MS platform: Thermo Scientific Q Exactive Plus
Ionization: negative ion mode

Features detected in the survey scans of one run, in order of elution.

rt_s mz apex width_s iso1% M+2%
663 360.109 1.4e5 6 - -
664 283.119 8.3e5 4 15 2
664 116.929 4.6e5 30 - -
664 491.263 9.5e4 3 - -
664 315.136 4.8e5 4 18 -
665 831.587 2.3e5 3 42 -
665 397.260 9.9e4 3 - -
666 116.929 8.8e5 3 - -
666 464.183 5.7e5 3 24 -
666 242.176 5.0e5 4 13 -
666 97.439 3.1e5 6 - -
666 878.615 1.7e5 2 - -
666 505.259 1.5e5 5 - -
666 595.349 1.4e5 3 - -
666 286.203 1.3e5 7 - -
667 813.576 5.3e5 3 60 -
667 466.264 3.8e5 4 45 28
667 90.844 3.5e5 3 - -
667 579.329 3.1e5 3 - -
667 868.529 2.8e5 4 78 41
667 84.009 2.4e5 5 - -
667 90.731 2.3e5 3 - -
667 507.205 2.3e5 6 31 -
667 113.323 2.2e5 4 - -
667 851.594 2.0e5 4 45 74
667 525.217 1.9e5 4 33 -
667 101.821 1.8e5 5 - -
667 531.300 1.7e5 4 40 -
667 521.274 1.5e5 3 - -
667 497.313 1.4e5 6 31 -
667 452.965 9.3e4 2 - -
667 405.265 1.1e6 4 26 62
667 445.114 9.8e5 4 24 -
667 492.259 9.5e5 5 25 -
667 90.619 4.7e5 2 - -
667 552.203 2.1e5 6 - -
667 553.210 1.7e5 6 25 35
667 84.008 1.5e5 5 - -
667 96.960 1.3e5 19 - -
667 548.209 1.2e5 5 39 -
